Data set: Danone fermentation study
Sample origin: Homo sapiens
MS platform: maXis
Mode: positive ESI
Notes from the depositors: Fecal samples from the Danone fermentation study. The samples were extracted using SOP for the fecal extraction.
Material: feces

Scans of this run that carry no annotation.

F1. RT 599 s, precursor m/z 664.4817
(661.4972 0.37)
(621.4144 0.88)
(563.3744 0.81)
(505.3319 0.85)
(496.3298 0.67)
(467.8105 0.45)
(467.3065 0.32)
(447.2923 1.00)
(438.7955 0.37)
(438.2833 0.61)
(409.7670 0.37)
(389.2520 0.85)
(380.2458 0.50)
(331.2109 0.43)
(325.2190 0.50)
(313.1992 0.36)
(305.8716 0.61)
(302.2126 0.35)
(267.1754 0.38)
(247.8336 0.56)
(233.1754 0.61)
(228.8175 0.33)
(215.1452 0.56)
(186.1244 0.38)
(175.1321 0.51)
(117.0911 0.56)
(101.0950 0.49)
(99.0805 0.58)
(81.0305 0.38)

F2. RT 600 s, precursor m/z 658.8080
(621.4039 0.28)
(603.4018 0.34)
(563.3730 0.48)
(525.8499 0.33)
(525.3520 0.38)
(505.3319 0.50)
(487.3210 0.29)
(467.3053 0.66)
(447.2888 0.55)
(438.7870 0.40)
(438.2871 0.55)
(409.7688 0.29)
(409.2619 0.50)
(389.2508 0.47)
(380.2474 0.54)
(351.2243 0.50)
(305.8717 0.54)
(273.1856 0.39)
(267.1751 0.79)
(248.1649 0.37)
(247.8291 1.00)
(244.1618 0.32)
(235.1584 0.28)
(233.1769 0.34)
(215.1471 0.41)
(186.1218 0.40)
(175.1327 0.85)
(157.1206 0.50)
(157.1036 0.31)
(117.0926 0.77)
(115.0735 0.44)
(101.0965 0.35)
(100.0838 0.28)
(99.0819 0.38)
(87.0425 0.38)
(81.0308 0.59)

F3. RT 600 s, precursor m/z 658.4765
(655.5337 0.27)
(655.4939 0.41)
(621.4060 0.28)
(583.4015 0.37)
(525.3501 0.55)
(505.3386 0.49)
(496.3264 0.37)
(467.8166 0.33)
(467.3074 0.41)
(447.2899 0.61)
(438.7858 0.41)
(438.2847 0.45)
(409.7635 0.40)
(409.2661 0.37)
(390.2576 0.28)
(389.2516 0.36)
(380.7437 0.27)
(380.2439 0.64)
(371.2414 0.29)
(351.2260 0.32)
(313.2010 0.28)
(291.2150 0.30)
(286.8592 0.32)
(273.1883 0.42)
(267.1770 0.80)
(247.8291 0.82)
(244.1682 0.54)
(233.1749 0.71)
(215.1465 0.49)
(186.1238 1.00)
(175.1322 0.41)
(117.0909 0.76)
(115.0755 0.31)
(100.0837 0.27)
(99.0800 0.52)
(87.0442 0.59)

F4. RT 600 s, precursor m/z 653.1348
(369.2393 0.07)
(338.1081 0.18)
(337.1046 1.00)
(175.1308 0.05)
(137.1046 0.06)
(117.0898 0.05)
(81.0324 0.06)

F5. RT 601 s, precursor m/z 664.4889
(660.4647 0.38)
(621.4197 0.70)
(563.3802 0.70)
(505.3380 0.67)
(496.3298 0.50)
(467.8123 0.48)
(467.3083 0.51)
(447.2935 0.69)
(438.7966 0.38)
(438.2891 0.52)
(409.7755 0.41)
(409.2687 0.54)
(389.2535 0.91)
(363.9182 0.38)
(325.2204 0.55)
(313.1977 0.43)
(305.8734 0.64)
(286.8583 0.37)
(273.1833 0.48)
(267.1794 0.72)
(247.8316 0.75)
(244.1643 0.49)
(233.1751 0.62)
(215.1442 0.47)
(186.1224 0.79)
(175.1332 0.46)
(157.1209 0.42)
(157.1070 0.38)
(117.0911 1.00)
(99.0810 0.78)
(87.0442 0.48)
(81.0302 0.45)

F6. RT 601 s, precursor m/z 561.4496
(561.4493 1.00)
(559.8658 0.09)
(559.5174 0.33)
(559.3805 0.68)
(550.1862 0.03)
(546.5261 0.08)
(527.3472 0.04)
(517.0350 0.03)
(476.9743 0.03)
(327.3330 0.03)
(310.3171 0.05)
(282.2790 0.12)
(280.2677 0.03)
(264.2753 0.04)
(250.1499 0.10)
(250.1211 0.03)
(249.1465 0.62)
(195.0415 0.04)

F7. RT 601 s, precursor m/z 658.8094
(655.5297 0.35)
(621.4254 0.35)
(563.3764 0.83)
(525.3555 0.52)
(505.3354 0.73)
(496.3266 0.55)
(467.8103 0.36)
(467.3116 0.81)
(466.3038 0.35)
(447.2966 0.62)
(438.2896 0.51)
(409.7671 0.44)
(409.2658 0.62)
(389.2549 0.83)
(380.2448 0.82)
(371.2393 0.42)
(351.2281 0.43)
(317.1717 0.46)
(305.8741 0.47)
(286.8627 0.42)
(273.1892 0.52)
(267.1748 0.62)
(248.1663 0.38)
(247.8321 1.00)
(244.1653 0.47)
(233.1759 0.43)
(228.8174 0.38)
(215.1470 0.47)
(186.1236 0.45)
(175.1320 0.72)
(157.1198 0.61)
(157.1035 0.50)
(117.0907 0.90)
(99.0805 0.56)
(87.0450 0.73)
(81.0308 0.39)

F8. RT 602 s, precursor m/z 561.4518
(561.4509 1.00)
(559.5173 0.24)
(559.4736 0.05)
(559.3834 0.46)
(546.5189 0.04)
(515.3162 0.06)
(310.3171 0.04)
(282.2798 0.04)
(264.2673 0.10)
(250.1472 0.03)
(249.1485 0.65)
(158.9721 0.04)

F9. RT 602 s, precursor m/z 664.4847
(621.4199 0.68)
(563.3781 0.77)
(525.3472 0.26)
(505.3349 0.61)
(496.3315 0.35)
(467.3106 0.58)
(447.2946 1.00)
(438.7873 0.30)
(438.2869 0.54)
(409.2666 0.65)
(389.2512 0.58)
(380.7459 0.28)
(380.2506 0.57)
(363.9128 0.30)
(344.9002 0.26)
(331.2097 0.35)
(325.2202 0.28)
(313.1977 0.31)
(273.1893 0.36)
(267.1772 0.59)
(247.8302 0.77)
(244.1683 0.36)
(233.1764 0.26)
(215.1464 0.27)
(175.1324 0.39)
(157.1077 0.31)
(117.0915 0.83)
(99.0808 0.48)
(87.0433 0.30)
(81.0317 0.40)

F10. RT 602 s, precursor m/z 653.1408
(338.1066 0.18)
(337.1050 1.00)
(317.1706 0.05)
(175.1358 0.07)
(117.0924 0.08)

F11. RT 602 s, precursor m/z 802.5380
(802.5431 1.00)
(800.8900 0.34)
(800.6039 0.19)
(800.5547 0.23)
(800.4868 0.06)
(800.0413 0.10)
(799.9058 0.05)
(799.6020 0.20)
(799.4792 0.05)
(799.2300 0.08)
(798.8895 0.07)
(798.5911 0.11)
(783.8777 0.06)
(735.5759 0.05)
(519.3288 0.06)
(515.3734 0.08)
(487.3293 0.05)
(470.4039 0.05)
(428.2807 0.05)
(298.1925 0.05)
(295.8601 0.09)
(209.1365 0.06)
(117.0990 0.05)
(87.0440 0.13)
(81.0357 0.08)

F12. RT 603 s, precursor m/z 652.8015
(447.2889 0.05)
(338.1094 0.24)
(337.1040 1.00)
(233.1740 0.07)
(215.1506 0.05)
(195.1479 0.05)
(175.1319 0.07)
(166.1256 0.07)
(137.1062 0.10)
(117.0909 0.08)
(108.0861 0.09)
(99.0792 0.04)
(87.0437 0.05)
(81.0313 0.06)
